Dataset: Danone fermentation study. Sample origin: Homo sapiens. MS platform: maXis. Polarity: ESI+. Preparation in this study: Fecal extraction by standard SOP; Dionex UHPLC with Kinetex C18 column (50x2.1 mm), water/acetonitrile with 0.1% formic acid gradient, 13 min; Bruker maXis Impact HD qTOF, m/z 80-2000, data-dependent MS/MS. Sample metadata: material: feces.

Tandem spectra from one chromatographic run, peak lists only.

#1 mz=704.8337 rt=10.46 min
m/z  height
87.0438  377
117.0899  330
233.1730  204
244.1626  184
248.1645  179
267.1757  253
305.8732  192
365.1366  1000
389.2476  229
438.2882  230
447.2947  280
448.2947  191
467.3076  169
505.3370  281
563.3792  198
621.4174  261
679.4570  239
704.8309  449

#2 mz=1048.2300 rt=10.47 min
m/z  height
87.0434  39
621.4007  20
679.4583  31
737.5055  29
853.5859  29
911.6251  25
912.6235  28
1023.6890  26
1023.7261  20
1024.2024  45
1024.7064  32
1044.2327  91
1044.7245  98
1045.2329  118
1045.7512  110
1046.2432  88
1046.7073  593
1048.2285  1000

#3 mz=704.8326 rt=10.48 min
m/z  height
81.0316  220
87.0443  290
99.0800  262
117.0919  296
157.1041  195
186.1244  199
267.1758  221
331.2089  194
365.1370  1000
389.2506  265
409.2683  248
438.2891  296
447.2948  557
505.3276  267
563.3758  263
621.4209  279
679.4636  408
704.8267  426

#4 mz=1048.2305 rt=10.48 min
m/z  height
87.0444  40
117.0913  28
505.3330  27
621.4171  27
679.4666  23
737.5032  36
853.5823  30
911.6263  21
1023.7256  23
1024.2025  25
1024.7072  33
1044.2257  77
1044.7350  63
1045.2515  112
1045.7509  175
1046.2535  96
1046.7078  445
1048.2290  1000

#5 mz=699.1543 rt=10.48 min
m/z  height
81.0302  342
87.0428  454
99.0815  352
117.0917  620
157.1193  392
175.1328  435
267.1780  359
389.2505  444
447.2881  506
496.3317  551
505.3334  687
525.3494  337
559.5186  478
560.5184  406
679.4647  420
696.1302  884
696.4789  979
696.7982  1000

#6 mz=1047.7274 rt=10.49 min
m/z  height
87.0432  35
99.0804  37
203.1284  23
563.3859  27
621.4141  18
679.4486  20
737.4799  23
795.5419  38
797.5580  20
853.5865  20
1023.7033  24
1024.2067  28
1024.6946  22
1044.2311  51
1044.7277  60
1045.2478  125
1045.7555  120
1047.7271  1000

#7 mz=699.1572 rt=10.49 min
m/z  height
81.0304  594
87.0440  570
99.0794  602
117.0937  639
157.1205  509
175.1339  700
233.1732  540
247.8318  719
267.1751  545
380.2442  516
409.2673  681
438.2906  816
447.2959  540
496.3305  509
505.3403  550
679.4564  615
696.1351  608
696.4740  1000

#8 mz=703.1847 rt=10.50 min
m/z  height
87.0435  650
99.0799  519
175.1322  613
186.1247  483
247.8294  604
267.1768  468
305.8705  898
306.2076  436
325.2200  527
365.1371  1000
389.2499  552
409.2660  604
438.2882  572
447.2901  539
505.3365  654
563.3773  643
621.4186  564
679.4601  908

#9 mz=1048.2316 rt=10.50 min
m/z  height
99.0809  15
186.1221  16
505.3348  13
679.4489  16
737.5084  31
795.5482  22
853.5808  20
911.6215  17
969.6774  13
1023.7069  21
1024.1941  16
1044.2274  48
1044.7275  98
1045.2449  171
1045.7546  168
1046.2574  100
1046.7089  266
1048.2306  1000

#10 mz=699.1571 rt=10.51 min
m/z  height
81.0316  598
99.0798  1000
117.0908  995
175.1333  537
247.8274  534
267.1737  534
409.2664  712
438.2931  907
447.2917  851
467.3112  632
496.3334  566
505.3365  634
525.3542  744
563.3776  520
621.4182  632
679.4661  637
696.1419  656
696.4662  792

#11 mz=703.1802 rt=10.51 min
m/z  height
99.0803  511
117.0904  1000
247.8297  476
267.1777  615
305.8703  471
325.2192  695
365.1363  873
389.2521  764
409.2654  471
438.2881  754
447.2932  873
467.3053  754
467.8154  455
496.3297  586
505.3344  858
563.3755  731
621.4203  917
679.4602  796

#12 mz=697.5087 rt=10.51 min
m/z  height
81.0307  641
87.0422  525
99.0793  551
117.0900  954
175.1317  954
247.8286  960
248.1646  571
305.8705  701
351.2330  542
380.2434  658
409.2723  1000
447.2985  694
467.3112  807
496.3415  788
505.3373  635
525.3526  685
559.5179  654
679.4599  565

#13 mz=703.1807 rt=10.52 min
m/z  height
81.0302  379
99.0802  569
117.0901  789
175.1326  416
247.8329  419
365.1341  571
389.2506  439
409.2704  596
438.2891  585
447.2953  1000
467.3042  540
496.3314  424
496.8315  435
505.3322  521
554.3693  420
563.3761  715
621.4172  711
679.4604  839

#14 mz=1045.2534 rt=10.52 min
m/z  height
87.0426  504
157.1231  184
175.1308  150
389.2572  166
505.3383  200
563.3802  284
621.4180  315
679.4639  333
737.5013  294
738.5124  153
795.5502  299
796.5359  193
853.5845  323
854.5882  236
911.6263  233
969.6760  169
1043.2845  211
1045.2426  1000

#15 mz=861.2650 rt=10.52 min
m/z  height
87.0426  46
157.1039  31
175.1343  39
337.1051  31
409.2659  33
496.3358  41
525.8588  33
612.4120  45
803.2178  50
803.9062  65
804.2294  41
857.6680  311
858.3047  39
858.6736  173
859.2868  118
859.6121  210
859.6675  69
861.2640  1000

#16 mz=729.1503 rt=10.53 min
m/z  height
117.0914  54
365.1420  55
685.4390  509
686.4427  323
687.4460  123
705.4506  88
706.1528  908
706.4873  1000
706.8201  544
707.1512  257
707.4917  146
713.8533  46
725.1705  76
725.4841  214
725.5974  126
725.8247  160
726.5867  197
727.4705  397

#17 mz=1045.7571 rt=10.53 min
m/z  height
87.0447  94
99.0803  84
389.2587  75
621.4188  127
679.4644  84
737.5057  167
738.5014  67
795.5555  122
796.5540  76
853.5953  169
911.6249  125
969.6769  108
1023.7106  87
1042.7697  108
1043.2815  73
1043.7678  87
1044.2180  195
1045.7556  1000

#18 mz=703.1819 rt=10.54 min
m/z  height
99.0803  597
117.0899  637
175.1340  582
186.1240  566
305.8721  570
325.2202  744
365.1374  917
389.2493  560
409.2672  778
438.2880  659
447.2950  830
467.3109  1000
496.3334  752
505.3370  545
525.3530  598
563.3781  579
621.4187  854
679.4599  965

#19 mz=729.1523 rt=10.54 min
m/z  height
337.1067  100
685.4365  654
686.4345  425
687.4390  154
705.8116  162
706.1463  956
706.4832  1000
706.8148  654
707.1572  370
707.4920  229
725.1546  117
725.4249  76
725.4862  120
725.5945  357
725.8262  160
726.4887  117
726.5992  175
727.4729  408

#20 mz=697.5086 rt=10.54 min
m/z  height
99.0787  505
117.0897  997
175.1354  738
247.8296  458
267.1761  592
325.2179  573
331.2068  489
380.2486  676
389.2544  763
409.2691  673
438.2890  710
447.2943  832
467.3092  1000
496.3275  623
525.8414  589
621.4191  517
679.4550  517
695.9724  464

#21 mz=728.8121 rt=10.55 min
m/z  height
87.0447  70
685.4363  616
686.4411  269
687.4486  70
705.8185  83
706.1524  944
706.4847  1000
706.8211  620
707.1516  341
707.4955  90
724.9914  45
725.1533  179
725.3920  48
725.4961  285
725.5919  182
725.8304  97
726.1542  114
726.5989  79

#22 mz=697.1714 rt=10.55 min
m/z  height
81.0305  727
99.0798  671
117.0914  1000
175.1339  727
186.1288  511
244.1658  580
267.1762  583
302.2073  489
305.8766  440
331.2076  430
389.2535  539
409.2676  643
438.2904  729
447.2904  785
467.3043  891
496.3363  587
496.8344  436
525.3580  481

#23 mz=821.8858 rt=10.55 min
m/z  height
200.1245  96
203.1279  172
226.9503  106
417.2521  98
685.4406  100
706.8286  134
802.8855  406
803.2296  351
803.5510  181
804.5881  94
818.5842  126
818.9257  179
819.0734  113
819.6531  200
819.9109  281
820.1111  104
820.2391  287
821.8890  1000

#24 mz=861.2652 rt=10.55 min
m/z  height
157.1245  47
273.1929  46
380.7445  49
389.2615  41
467.3193  48
525.3563  38
802.8820  68
803.2300  49
803.5728  39
803.9043  57
853.5991  35
857.6039  43
857.6696  210
858.5750  38
858.6743  133
859.2734  114
859.6154  184
861.2679  1000

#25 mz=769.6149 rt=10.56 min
m/z  height
101.0698  128
261.1165  54
283.2645  73
337.0992  84
706.1518  204
706.4939  149
706.8221  66
707.1617  63
722.2306  49
741.5807  55
743.1585  69
749.8777  50
758.0687  58
767.5347  102
767.5715  75
767.6033  61
767.8735  66
769.6212  1000

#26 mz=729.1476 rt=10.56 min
m/z  height
87.0432  44
685.4365  545
686.4406  278
687.4515  100
706.1534  957
706.4883  1000
706.8212  831
707.1555  451
707.4968  144
725.1594  166
725.4353  82
725.4938  236
725.5933  212
725.8242  176
726.1609  167
726.5129  72
726.5869  100
727.4783  414

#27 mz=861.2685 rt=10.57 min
m/z  height
101.0969  30
525.3478  41
525.8598  33
554.8786  39
612.4148  31
706.1520  36
706.4947  37
795.5477  40
803.2249  34
803.5726  59
857.5938  32
857.6716  98
858.3159  31
858.6202  38
858.6641  68
859.2786  89
859.6145  139
861.2681  1000

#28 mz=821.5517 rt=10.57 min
m/z  height
87.0430  165
611.9144  106
706.1450  227
706.4886  116
742.5038  67
766.4969  87
802.8925  161
803.2180  114
803.5173  73
803.8835  136
804.2153  70
818.2318  106
818.5950  134
818.8917  91
818.9846  107
819.5787  107
819.8987  117
821.5518  1000

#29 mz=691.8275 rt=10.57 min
m/z  height
81.0327  244
87.0446  444
99.0806  478
101.0965  402
108.0847  739
117.0920  1000
137.1093  308
157.1216  342
175.1317  397
176.1422  252
206.1381  478
224.1693  384
273.1904  256
337.2391  273
483.3672  312
505.3397  359
679.4525  346
689.4493  650

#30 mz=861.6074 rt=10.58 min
m/z  height
87.0441  55
505.3384  64
641.4463  67
679.4633  73
706.1481  56
706.4889  50
789.5875  48
802.8865  72
803.2322  45
803.5684  46
853.5935  46
857.6750  250
858.6117  55
858.6755  217
859.2753  143
859.6163  333
859.9443  232
861.5991  1000

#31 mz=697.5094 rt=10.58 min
m/z  height
117.0894  656
186.1229  402
247.8309  947
305.8723  640
380.2461  446
389.2470  647
409.2661  890
438.2880  903
438.7906  417
447.2928  1000
467.3141  810
467.8147  563
496.3267  556
496.8344  483
505.3332  497
525.3456  422
563.3785  450
679.4599  616

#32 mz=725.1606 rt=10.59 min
m/z  height
81.0320  71
87.0423  96
99.0793  67
685.4377  699
686.4354  283
687.4443  115
706.1503  863
706.2363  55
706.3885  61
706.4841  1000
706.8217  683
707.1586  292
707.4963  89
721.4998  96
722.4920  94
723.1603  70
723.5026  225
725.1604  810

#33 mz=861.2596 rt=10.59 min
m/z  height
438.2845  38
467.3145  67
496.3236  49
554.8708  53
583.3846  39
612.9244  38
795.5354  68
802.8915  49
803.2172  103
803.5504  60
853.5887  46
854.5977  43
857.6679  328
858.6682  201
859.2880  101
859.6075  207
859.6690  103
861.2623  1000

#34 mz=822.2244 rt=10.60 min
m/z  height
87.0454  165
117.0901  108
287.1895  91
337.1018  171
462.4989  100
496.3249  115
706.1542  115
706.4844  167
706.8331  147
802.8788  208
803.2183  145
803.5757  139
806.5503  115
819.8976  308
820.2369  579
820.5776  306
820.6368  115
822.2233  1000

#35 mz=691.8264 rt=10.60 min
m/z  height
101.0975  233
108.0860  533
117.0910  728
137.1056  444
157.1210  284
166.1261  296
175.1309  444
206.1390  210
233.1763  342
331.2036  230
365.1325  245
505.3316  241
563.3726  331
564.3751  257
621.4188  253
688.4530  257
689.2488  288
689.4468  1000

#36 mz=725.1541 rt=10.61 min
m/z  height
87.0445  93
117.0928  54
175.1316  55
337.1054  57
685.4384  433
686.4408  289
706.0768  58
706.1501  815
706.4864  816
706.8172  448
707.1517  168
721.5070  77
722.4955  76
722.9715  59
723.1684  181
723.4185  57
723.5107  246
725.1549  1000

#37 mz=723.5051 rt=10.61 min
m/z  height
81.0291  209
87.0433  308
185.1169  125
255.1645  142
283.2706  200
343.2096  105
467.8135  114
496.3411  112
685.4396  1000
686.4327  267
706.1481  628
706.4780  316
719.4855  187
720.4937  133
720.8387  108
721.1500  157
721.5072  232
723.5020  540

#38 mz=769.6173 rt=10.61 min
m/z  height
90.9752  45
101.0712  89
117.0871  44
233.1846  35
283.2633  36
387.2444  40
481.3602  36
505.3302  41
668.0617  33
706.4533  49
706.4860  53
706.8153  35
707.4752  41
767.5219  74
767.6533  47
767.7094  55
767.8599  65
769.6135  1000

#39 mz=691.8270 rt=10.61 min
m/z  height
99.0809  376
108.0852  904
117.0874  452
157.1028  310
166.1279  325
175.1309  660
195.1464  472
215.1546  462
233.1725  594
302.1964  518
337.1093  320
337.2373  305
447.2865  289
505.3286  386
563.3759  325
621.4155  315
679.4651  360
689.4409  1000

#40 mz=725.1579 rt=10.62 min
m/z  height
87.0423  110
258.1630  39
267.1733  45
337.1006  39
505.3408  42
679.4590  41
685.4360  370
686.4373  193
706.1544  649
706.4893  748
706.8231  430
707.1537  180
707.4937  46
721.8467  72
722.5166  44
723.1620  165
723.5013  218
725.1580  1000

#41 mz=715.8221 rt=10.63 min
m/z  height
87.0436  114
99.0789  91
175.1338  114
186.1299  105
283.2635  89
337.1096  104
554.3945  96
708.1537  84
712.1391  191
712.4579  100
712.4922  147
712.5894  112
712.8124  93
713.4948  126
713.5980  100
713.8257  125
714.1512  91
715.8209  1000

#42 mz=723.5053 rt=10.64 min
m/z  height
87.0447  425
117.0902  229
273.1870  167
283.2659  291
285.8512  205
383.1368  189
685.4397  1000
686.4374  418
690.4421  152
706.1485  898
706.4944  295
706.8175  172
720.7949  185
721.1574  256
721.5162  381
721.6364  178
721.8605  170
723.4969  777

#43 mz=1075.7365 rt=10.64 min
m/z  height
226.9532  48
400.2515  31
651.4903  35
706.1525  41
706.4926  52
751.1686  34
852.5822  32
986.0726  31
989.2238  35
1029.7582  38
1047.7346  97
1048.2411  201
1048.7286  55
1053.2394  63
1053.7346  38
1073.2666  157
1073.7595  219
1075.7301  1000

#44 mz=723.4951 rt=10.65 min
m/z  height
87.0438  157
99.0790  225
101.0934  172
117.0932  126
185.1159  152
283.2636  139
417.2488  183
447.2932  146
475.2721  129
495.3156  159
685.4308  1000
686.4379  311
706.1499  300
706.4894  261
706.8176  144
720.8612  139
721.5000  342
723.4966  664

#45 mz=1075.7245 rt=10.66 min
m/z  height
87.0456  133
157.1196  42
175.1337  69
226.9549  45
290.9632  41
582.8938  53
706.4722  63
707.1450  40
737.4981  50
1047.7375  84
1048.2360  74
1052.7098  54
1053.2152  48
1071.7598  84
1073.2422  215
1073.7386  258
1074.0314  42
1075.7291  1000

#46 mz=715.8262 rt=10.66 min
m/z  height
87.0439  775
117.0901  613
157.1208  763
283.2650  548
337.1042  1000
403.2444  688
438.2966  656
467.3099  763
582.3884  548
677.4501  548
712.1535  893
712.4665  882
712.9716  592
713.4778  871
713.8420  570
713.9160  645
713.9767  548
714.1733  763

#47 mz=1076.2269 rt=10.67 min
m/z  height
200.1234  45
203.1335  27
691.0154  27
725.5209  28
781.2874  26
1047.7256  34
1048.2323  111
1048.7439  53
1049.2189  26
1053.2351  53
1054.7593  26
1073.1171  44
1073.2456  183
1073.6862  29
1073.7487  256
1074.1603  27
1074.2675  184
1076.2275  1000

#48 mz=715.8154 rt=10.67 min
m/z  height
81.0315  113
87.0426  213
115.0746  182
118.0953  109
247.8278  142
267.1739  113
337.0962  128
345.2272  126
379.2413  97
387.2304  123
496.3228  101
503.3150  125
712.1442  263
712.4784  243
713.4866  140
714.1458  265
714.2983  109
715.8136  1000

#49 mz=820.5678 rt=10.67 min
m/z  height
81.0361  124
258.1637  149
345.2272  111
706.4662  203
802.8748  135
803.2203  190
803.9020  117
816.0731  135
816.5268  169
816.5687  199
817.0625  158
817.4678  147
817.5731  142
818.2169  242
818.5042  174
818.5621  427
818.9017  172
820.5666  1000

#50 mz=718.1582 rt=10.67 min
m/z  height
87.0451  158
99.0780  82
185.1203  72
229.1416  82
233.0759  69
272.1794  78
283.2600  70
408.7575  72
409.2693  69
467.3064  84
679.4578  97
680.4587  100
714.5129  76
715.4822  873
715.5500  155
715.8177  1000
716.1472  709
716.4821  321

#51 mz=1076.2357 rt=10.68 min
m/z  height
87.0436  74
99.0811  26
261.1679  40
706.8214  28
1047.6837  34
1047.7374  92
1048.2175  53
1048.7339  39
1052.7147  29
1053.2311  27
1053.7266  26
1054.2180  33
1073.0892  23
1073.2443  155
1073.6571  29
1073.7480  289
1074.2635  180
1076.2322  1000

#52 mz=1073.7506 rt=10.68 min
m/z  height
87.0457  779
313.2008  326
337.0969  216
389.2871  211
715.8422  237
989.1553  247
989.7082  189
990.2051  189
1024.2032  216
1048.2638  200
1052.7307  653
1053.2256  511
1053.7256  284
1054.7218  305
1070.7472  295
1071.2981  353
1072.1508  221
1073.7365  1000

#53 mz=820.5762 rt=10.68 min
m/z  height
87.0445  375
99.0797  219
117.0909  212
233.1742  230
295.8539  182
685.4483  208
706.4846  320
803.2216  279
803.5563  424
816.5536  234
816.5951  223
816.9063  264
817.2544  234
818.2387  312
818.5886  565
818.8912  268
818.9390  301
820.5665  1000

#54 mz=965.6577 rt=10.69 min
m/z  height
235.1662  114
337.1054  139
366.1295  77
797.7192  67
911.6147  69
914.6320  81
942.6424  104
943.1603  100
961.1385  133
961.1833  91
961.6588  264
962.1473  119
962.6552  110
963.1807  258
963.3124  71
963.6814  422
964.1016  100
965.6548  1000

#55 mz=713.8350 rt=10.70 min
m/z  height
81.0279  227
175.1321  332
228.8198  236
267.1792  468
315.2241  191
316.2074  300
369.2499  191
387.2283  245
447.3017  236
496.8377  218
563.3799  241
574.8980  241
679.4565  409
696.5905  209
711.4739  1000
711.8110  405
712.1450  241
713.8261  304

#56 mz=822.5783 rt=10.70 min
m/z  height
87.0432  464
257.1635  211
399.2480  234
409.2639  238
546.3533  279
652.9714  215
706.5025  272
801.0352  219
803.2175  611
818.5626  351
818.8908  860
819.8954  676
820.2368  774
820.5670  1000
820.6403  336
820.8433  226
820.9228  317
821.0642  287

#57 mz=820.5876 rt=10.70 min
m/z  height
87.0433  489
99.0821  314
233.1772  268
365.1396  218
545.3862  222
706.1507  318
706.5045  234
706.8246  255
776.2112  272
785.5044  209
803.2072  377
803.5627  251
816.5662  343
817.5239  272
817.5732  356
818.2173  464
818.5628  1000
818.9156  422

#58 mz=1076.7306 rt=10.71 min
m/z  height
87.0448  114
101.0956  36
203.1259  54
235.1642  33
258.1621  31
912.6229  30
1047.7273  71
1048.2352  47
1048.7496  40
1052.7202  31
1053.2257  51
1053.7024  32
1073.2588  121
1073.7478  237
1074.2703  267
1074.6736  23
1074.7715  145
1076.7399  1000

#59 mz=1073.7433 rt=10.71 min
m/z  height
87.0451  1000
117.0902  269
144.9290  205
145.0885  292
203.1263  585
261.1708  591
273.2016  392
563.3855  211
592.4018  199
706.1495  199
860.5421  199
910.6061  281
1052.7079  333
1053.7280  427
1069.9373  222
1070.2375  251
1071.2620  328
1073.7404  953

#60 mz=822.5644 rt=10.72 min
m/z  height
81.0325  122
87.0432  242
726.1407  131
802.8834  279
803.5536  140
803.8902  148
818.5814  110
818.8978  406
819.2471  164
819.5960  157
819.9002  438
820.2374  730
820.5681  528
820.7023  125
820.7761  178
820.9184  486
821.0533  159
822.5656  1000
